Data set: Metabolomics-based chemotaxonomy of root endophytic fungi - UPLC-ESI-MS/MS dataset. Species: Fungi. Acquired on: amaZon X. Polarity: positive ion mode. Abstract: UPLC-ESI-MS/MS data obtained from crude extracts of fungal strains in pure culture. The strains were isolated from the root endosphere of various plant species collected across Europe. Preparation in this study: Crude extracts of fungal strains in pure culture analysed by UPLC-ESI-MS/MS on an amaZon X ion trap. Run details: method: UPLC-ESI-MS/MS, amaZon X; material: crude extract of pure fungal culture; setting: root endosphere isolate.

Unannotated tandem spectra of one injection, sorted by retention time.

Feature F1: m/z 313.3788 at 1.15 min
No., MZ, intensity
1, 297.1674, 76
2, 296.3183, 18
3, 296.0654, 56
4, 295.2671, 22
5, 295.1349, 100
6, 292.1155, 29
7, 276.2719, 24
8, 267.1808, 26
9, 266.0543, 28
10, 257.1964, 32
11, 256.0317, 38
12, 239.0628, 36
13, 237.0844, 18
14, 231.0339, 27
15, 227.1168, 21
16, 219.1158, 54
17, 199.9285, 17
18, 199.0529, 16
19, 197.0534, 23
20, 191.0219, 22
21, 188.0525, 16
22, 180.1758, 45
23, 172.0843, 40
24, 165.1156, 20
25, 155.0402, 25
26, 150.1156, 28
27, 131.0843, 29
28, 121.0650, 28

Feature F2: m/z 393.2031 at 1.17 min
No., MZ, intensity
1, 380.1469, 8
2, 377.3247, 16
3, 376.2414, 34
4, 375.0362, 13
5, 373.0191, 15
6, 353.3023, 12
7, 350.8168, 9
8, 349.1970, 11
9, 346.9155, 12
10, 346.0117, 11
11, 336.2070, 9
12, 335.1456, 19
13, 323.3447, 12
14, 280.0494, 14
15, 279.0374, 23
16, 269.1287, 65
17, 268.1147, 100
18, 267.0632, 44
19, 263.1262, 12
20, 259.9472, 11
21, 251.1224, 24
22, 213.1552, 12
23, 211.0052, 9
24, 199.0498, 27
25, 181.0837, 8
26, 172.9896, 9
27, 167.0167, 9
28, 149.0696, 16

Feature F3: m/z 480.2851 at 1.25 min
No., MZ, intensity
1, 464.2026, 5
2, 463.2021, 33
3, 462.2241, 100
4, 459.6753, 5
5, 445.2319, 11
6, 444.1963, 50
7, 434.2968, 4
8, 426.2629, 14
9, 419.1174, 5
10, 416.2697, 13
11, 408.1646, 3
12, 402.2780, 6
13, 398.2690, 12
14, 387.1780, 3
15, 385.9590, 4
16, 346.2115, 5
17, 338.2248, 5
18, 335.1133, 6
19, 325.0845, 3
20, 312.0539, 3
21, 296.0124, 4
22, 264.0728, 6
23, 263.1782, 3
24, 252.1329, 5
25, 251.1823, 5
26, 186.0845, 4
27, 175.1155, 3
28, 171.1563, 4

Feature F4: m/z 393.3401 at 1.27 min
No., MZ, intensity
1, 377.3007, 10
2, 376.8712, 8
3, 376.2701, 12
4, 371.2954, 12
5, 357.0862, 7
6, 351.0822, 9
7, 349.2032, 7
8, 335.1658, 17
9, 333.0858, 7
10, 323.1799, 13
11, 309.1893, 12
12, 291.1138, 8
13, 283.1794, 9
14, 281.2087, 11
15, 280.1816, 8
16, 270.1158, 8
17, 269.1130, 27
18, 268.1239, 100
19, 267.0888, 16
20, 256.8969, 7
21, 251.1313, 9
22, 226.0225, 7
23, 221.1048, 10
24, 211.0865, 11
25, 199.0621, 20
26, 185.1155, 7
27, 170.0525, 7
28, 149.0342, 7

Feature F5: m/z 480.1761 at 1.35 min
No., MZ, intensity
1, 464.1628, 6
2, 463.3528, 7
3, 463.1106, 18
4, 462.3888, 10
5, 462.2023, 100
6, 456.8347, 3
7, 445.1665, 9
8, 444.2130, 33
9, 443.3803, 6
10, 432.2755, 4
11, 427.2344, 7
12, 426.1884, 16
13, 418.1467, 3
14, 416.2592, 7
15, 416.0829, 5
16, 414.1974, 4
17, 409.0764, 4
18, 408.1153, 5
19, 401.2014, 3
20, 399.2433, 3
21, 377.9906, 4
22, 361.0842, 5
23, 329.1781, 4
24, 306.0847, 4
25, 278.0485, 7
26, 270.2076, 4
27, 252.0896, 4
28, 240.0880, 4

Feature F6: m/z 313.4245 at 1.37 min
No., MZ, intensity
1, 297.1646, 32
2, 296.9294, 15
3, 296.2020, 16
4, 295.6807, 14
5, 295.1785, 100
6, 285.9277, 14
7, 277.0773, 20
8, 267.0897, 31
9, 263.1155, 15
10, 257.2685, 35
11, 253.1493, 46
12, 244.1505, 23
13, 243.0590, 16
14, 242.8344, 14
15, 240.3006, 25
16, 229.0844, 20
17, 227.2550, 20
18, 219.0592, 15
19, 215.1053, 17
20, 214.0846, 16
21, 205.8031, 22
22, 200.0219, 15
23, 195.1155, 16
24, 172.2057, 16
25, 137.1157, 26
26, 125.1690, 22
27, 123.0777, 32
28, 120.9906, 15

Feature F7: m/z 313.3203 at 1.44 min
No., MZ, intensity
1, 309.6794, 35
2, 307.1158, 23
3, 297.1340, 99
4, 295.1418, 85
5, 293.1194, 17
6, 275.2402, 16
7, 272.7406, 35
8, 267.1179, 23
9, 257.2609, 34
10, 257.0308, 100
11, 256.0312, 23
12, 255.1469, 17
13, 239.1431, 18
14, 228.0883, 55
15, 227.2206, 28
16, 212.0844, 19
17, 199.0682, 51
18, 197.0843, 33
19, 194.9596, 21
20, 192.1194, 24
21, 191.1466, 17
22, 154.0844, 24
23, 151.1144, 20
24, 148.1290, 20
25, 145.0844, 16
26, 135.0966, 25
27, 109.0079, 70
28, 105.0534, 17

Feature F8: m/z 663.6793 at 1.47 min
No., MZ, intensity
1, 645.2219, 4
2, 644.0931, 6
3, 626.8910, 6
4, 626.3972, 5
5, 625.9565, 6
6, 621.7407, 4
7, 618.5220, 4
8, 615.8347, 4
9, 609.2861, 10
10, 608.3925, 31
11, 607.7386, 7
12, 607.3255, 100
13, 601.2719, 4
14, 599.5533, 4
15, 599.0588, 5
16, 598.7162, 6
17, 588.0574, 4
18, 564.0217, 5
19, 556.2092, 6
20, 553.2501, 15
21, 552.2842, 34
22, 551.2649, 70
23, 550.8356, 7
24, 497.3593, 11
25, 496.1985, 18
26, 495.1874, 19
27, 449.2531, 4
28, 391.0790, 4

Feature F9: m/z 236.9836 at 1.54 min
No., MZ, intensity
1, 219.1717, 61
2, 218.1069, 31
3, 217.8235, 23
4, 213.8650, 13
5, 209.1303, 21
6, 208.0858, 17
7, 207.2026, 13
8, 206.9896, 66
9, 195.0080, 90
10, 189.0947, 41
11, 187.9592, 11
12, 178.1460, 8
13, 176.9903, 100
14, 175.0628, 63
15, 173.1761, 12
16, 173.0254, 66
17, 165.0462, 54
18, 161.0773, 24
19, 159.8329, 5
20, 153.1150, 7
21, 150.9903, 7
22, 136.9578, 15
23, 135.9286, 9
24, 134.9905, 19
25, 133.0883, 64
26, 117.9950, 17
27, 109.1413, 14
28, 105.0526, 6

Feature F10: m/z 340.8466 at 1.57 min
No., MZ, intensity
1, 324.1847, 25
2, 323.4015, 19
3, 323.0205, 31
4, 322.0991, 54
5, 321.0789, 100
6, 316.9594, 23
7, 311.0229, 45
8, 304.3290, 63
9, 297.0216, 24
10, 295.1195, 26
11, 293.1093, 37
12, 283.0220, 27
13, 280.1469, 23
14, 279.0530, 44
15, 275.9280, 26
16, 274.0219, 37
17, 266.2628, 29
18, 257.2109, 31
19, 255.1935, 31
20, 254.0529, 23
21, 253.2745, 18
22, 240.0560, 18
23, 227.9283, 37
24, 217.0845, 21
25, 214.0889, 19
26, 209.1519, 19
27, 188.0948, 25
28, 136.1262, 18

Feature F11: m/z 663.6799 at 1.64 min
No., MZ, intensity
1, 654.3560, 7
2, 646.5872, 4
3, 646.2371, 10
4, 645.1810, 6
5, 643.9924, 10
6, 628.7040, 5
7, 627.7158, 8
8, 619.1567, 6
9, 616.6626, 4
10, 616.2437, 4
11, 609.1880, 6
12, 608.4711, 5
13, 608.2781, 27
14, 607.3235, 100
15, 599.7891, 5
16, 588.6159, 5
17, 559.1478, 5
18, 552.5610, 4
19, 552.2576, 37
20, 551.2736, 94
21, 550.8713, 13
22, 497.1685, 6
23, 496.1858, 18
24, 495.4330, 7
25, 495.2061, 35
26, 419.9606, 5
27, 334.0887, 5
28, 323.2406, 5

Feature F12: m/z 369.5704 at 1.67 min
No., MZ, intensity
1, 354.9905, 25
2, 353.1429, 39
3, 352.0042, 29
4, 351.2435, 100
5, 350.9061, 48
6, 346.7094, 16
7, 325.7415, 22
8, 325.1437, 63
9, 324.7857, 20
10, 321.9288, 33
11, 314.1783, 28
12, 282.1161, 33
13, 270.8344, 20
14, 259.0844, 31
15, 255.2756, 48
16, 255.0843, 17
17, 252.9590, 16
18, 251.8656, 18
19, 245.1468, 19
20, 243.1184, 28
21, 236.9907, 25
22, 231.1474, 30
23, 230.1429, 17
24, 229.0673, 26
25, 215.1156, 17
26, 201.0220, 18
27, 147.1422, 34
28, 129.0529, 26
